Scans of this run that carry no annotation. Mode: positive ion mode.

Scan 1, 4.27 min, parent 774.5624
intense: [756.5526, 774.5571]
moderate: [184.0729]

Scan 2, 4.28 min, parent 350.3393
intense: [350.3412]
moderate: [176.9831, 207.1492, 254.9984, 333.2791]
faint: [86.0993, 88.1133, 98.9804, 100.1100, 112.0757, 113.0629, 123.0510, 139.0514, 170.0884, 182.1167, 208.1436, 227.1985, 229.0702, 249.1554, 267.1716, 267.2380, 289.9091, 290.0990, 290.1976, 308.2066, 333.0039]

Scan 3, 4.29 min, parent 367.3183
intense: [367.3174]
moderate: [280.0962]
faint: [59.0694, 88.1133, 89.1214, 141.1052, 175.0083, 181.0630, 183.1075, 189.0390, 218.9763, 238.1538, 245.8780, 262.9545, 263.0266, 279.0815, 279.0950, 280.1629, 280.2108, 309.1650, 349.2399]

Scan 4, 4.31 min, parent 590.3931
intense: [590.4012]
moderate: [59.0626, 549.1878]
faint: [549.1779, 572.1779]

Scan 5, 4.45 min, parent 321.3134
intense: [121.1017, 237.1660, 238.1579, 238.1886, 261.1644, 279.2230]
moderate: [200.9766]

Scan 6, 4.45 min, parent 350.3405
intense: [350.3396]
moderate: [113.0622, 267.1768, 332.9443]
faint: [84.0809, 98.9883, 184.1728, 185.9632, 208.1415, 332.9713]

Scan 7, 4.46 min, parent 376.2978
intense: [327.1852, 341.2898]
moderate: [256.9742]

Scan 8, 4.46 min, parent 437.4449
intense: [149.0259, 150.0285, 167.0344, 280.1671, 392.2939, 437.4461]
moderate: [55.0559, 100.1133, 168.0357, 365.2246, 377.2892, 392.2747, 392.3097, 420.3114]

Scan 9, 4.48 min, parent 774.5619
intense: [756.5475, 774.5571]
moderate: [184.0729, 633.4986]
faint: [437.3531]

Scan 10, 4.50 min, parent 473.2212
intense: [417.1590, 473.2213]
moderate: [147.0205, 361.0960]
faint: [165.0311, 305.0332]

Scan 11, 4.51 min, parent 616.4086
intense: [616.4108]
moderate: [59.0627]
faint: [143.1525, 411.3478, 557.1414, 557.1656]

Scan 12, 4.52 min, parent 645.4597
intense: [645.4641]
moderate: [88.1148, 628.4161]
faint: [527.3400]

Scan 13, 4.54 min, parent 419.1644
intense: [419.1640]
moderate: [85.0993, 149.0216, 275.1487, 337.1804, 363.0925]
faint: [57.0786, 71.0922, 228.9952, 275.1693]

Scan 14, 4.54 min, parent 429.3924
intense: [393.3684, 411.3757]
moderate: [67.0557, 71.0892, 88.1152, 109.1012, 137.0951, 165.0912, 166.9844, 383.3318, 429.3869]

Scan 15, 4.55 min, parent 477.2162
intense: [335.1761, 361.0957, 417.1600]
moderate: [215.1435, 223.0512, 243.1740, 271.2061, 279.1130, 305.0329, 477.2183]
faint: [213.1646]

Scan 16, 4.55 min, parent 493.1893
intense: [223.0448, 493.1882]
moderate: [205.0507, 238.9493, 308.9266, 430.9769]
faint: [279.1107, 476.3099]

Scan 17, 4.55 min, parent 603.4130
intense: [396.3265]
moderate: [115.0558, 227.1983, 292.2719, 309.2727, 558.3609]
faint: [479.0692]

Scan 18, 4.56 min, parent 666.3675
intense: [621.3090, 666.3665]
moderate: [509.1821, 565.2466]

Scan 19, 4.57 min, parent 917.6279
intense: [917.6283]
moderate: [621.3264, 622.3098, 909.1337]
faint: [227.1908, 297.1875, 309.2740]

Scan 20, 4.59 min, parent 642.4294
intense: [625.3204]
moderate: [512.1996, 513.1948, 569.2621]

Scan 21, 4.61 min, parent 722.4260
intense: [621.3109, 722.4256]
moderate: [102.1277, 509.1857]
faint: [565.2471]

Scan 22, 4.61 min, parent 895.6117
intense: [887.1055, 895.6149]
moderate: [227.1992, 275.1125, 275.1372, 309.2756, 621.2971, 622.2979, 643.2757, 643.2925, 789.2568, 789.2726]
faint: [621.3141, 878.3614]

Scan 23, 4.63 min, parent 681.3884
intense: [621.3105]
moderate: [335.1783, 453.1229, 509.1855, 565.2478]
faint: [279.1148]

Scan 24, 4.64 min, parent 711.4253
intense: [711.4234]
moderate: [88.1142, 643.2903, 667.3138]
faint: [89.1183, 567.2818, 621.2969, 621.3222, 623.3110, 645.2902]

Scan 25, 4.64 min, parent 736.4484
intense: [116.1439, 736.4431]
moderate: [621.3055, 623.3156]
faint: [116.1098, 622.3226]

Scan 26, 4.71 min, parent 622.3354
intense: [509.1844, 510.1899, 566.2516]
moderate: [223.0520, 224.0557, 271.2066, 272.2095, 279.1138, 280.1183, 335.1776, 336.1812, 453.1240, 454.1278, 565.2490]
faint: [215.1443, 398.0661, 434.1562]

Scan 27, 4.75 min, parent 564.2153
intense: [313.0527, 469.1481]
moderate: [197.0809, 259.0924, 391.1010, 564.2189]

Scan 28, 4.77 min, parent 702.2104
intense: [355.0710, 371.0999, 429.0895, 702.2161]
moderate: [184.0701, 207.0327, 223.0655, 267.0000, 281.0512, 341.0179, 445.1140, 445.1424, 556.9578, 644.2968, 667.1857]
faint: [283.0340, 297.0834, 309.2748, 389.1123, 415.0293, 519.1184, 519.1480, 643.2976, 667.1534, 700.2492]

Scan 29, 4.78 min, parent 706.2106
intense: [602.0425, 644.1033, 706.2117]
moderate: [283.2679, 309.2914, 356.0752, 357.0573, 359.0750, 431.0986, 646.2938, 697.4415]
faint: [88.1175]

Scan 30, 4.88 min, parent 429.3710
intense: [165.0919, 429.3689]
moderate: [88.1139, 205.1208, 309.0524]
faint: [411.3584]

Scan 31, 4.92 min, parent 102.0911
intense: [60.0480, 102.0938]
moderate: [58.0701, 60.0847, 74.1005]

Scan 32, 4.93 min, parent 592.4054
intense: [592.4046]
moderate: [59.0624, 532.3375]

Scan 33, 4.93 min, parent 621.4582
intense: [453.1247, 509.1865, 565.2464]
moderate: [223.0537, 271.2047, 279.1135, 297.1266, 335.1823, 397.0610, 561.3458]
faint: [88.1138, 243.1682]

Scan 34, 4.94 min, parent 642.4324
intense: [625.4088]
moderate: [105.0730, 313.2721, 385.2846, 385.3008, 507.4216, 589.4814, 625.3325, 625.4432]
faint: [177.1301]

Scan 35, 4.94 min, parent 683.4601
intense: [623.3122, 683.4621]
moderate: [59.0630, 494.4105, 504.1252, 545.2550, 621.2397, 623.2571]

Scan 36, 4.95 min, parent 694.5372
intense: [579.5341]
moderate: [74.0989, 677.4395, 694.5365]

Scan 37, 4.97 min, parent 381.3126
intense: [173.0936, 275.0176, 280.1911]
moderate: [154.9377]

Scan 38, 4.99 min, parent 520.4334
intense: [88.1143, 520.4312]
moderate: [102.1259, 371.0992, 391.2051, 460.3943, 503.3075]

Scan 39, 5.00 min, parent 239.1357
intense: [163.0772, 197.0938, 239.1358]
moderate: [84.0842, 133.0902]

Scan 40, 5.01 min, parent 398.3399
intense: [294.2787, 398.3412]
moderate: [117.0719, 265.2523]
faint: [115.0553, 149.1311]

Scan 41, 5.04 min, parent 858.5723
intense: [858.5776]
faint: [59.0597, 59.0643]

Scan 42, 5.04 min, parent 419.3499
intense: [149.0220, 153.0546, 419.3501]
moderate: [57.0802, 275.1615]
faint: [71.0904, 163.0798]

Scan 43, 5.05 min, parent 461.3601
intense: [419.3481, 419.3674, 429.3907, 461.3604]
moderate: [153.0518, 183.0619, 429.3480, 429.3729]

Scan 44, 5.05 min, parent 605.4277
intense: [398.3399, 605.4276]
moderate: [294.2780, 560.3732]
faint: [265.2528]

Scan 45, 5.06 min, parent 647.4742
intense: [88.1133, 647.4759]
moderate: [398.3391]

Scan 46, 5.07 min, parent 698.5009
intense: [515.4643, 519.3854, 639.4533]
moderate: [119.0802, 239.2243, 385.2974, 515.4958, 638.3047, 638.4330, 638.4516, 696.2959]
faint: [135.0799, 514.4549]

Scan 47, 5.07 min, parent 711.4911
intense: [711.4938]
moderate: [88.1098, 455.3142]
faint: [59.0607]

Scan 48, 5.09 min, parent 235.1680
intense: [235.1669]
moderate: [57.0718, 157.0186, 179.1093]
faint: [218.1014]

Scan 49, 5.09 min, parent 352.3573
intense: [352.3605]
moderate: [74.1010, 279.0912]
faint: [247.1094, 265.1246]

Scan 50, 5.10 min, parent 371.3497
intense: [59.0623, 88.1126, 129.0549]
moderate: [101.0608, 111.0509, 259.1922]
faint: [147.0747]

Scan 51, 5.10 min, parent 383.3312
intense: [383.3299]
moderate: [97.0621, 365.3169]
faint: [161.1351]

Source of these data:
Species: Homo sapiens
Treatment: vehicle control (untreated)
Method: positive ion mode
Material: white adipose tissue
Project: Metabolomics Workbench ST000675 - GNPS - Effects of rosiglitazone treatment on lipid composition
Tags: Metabolomics Workbench, ST000675, MS analysis
Repository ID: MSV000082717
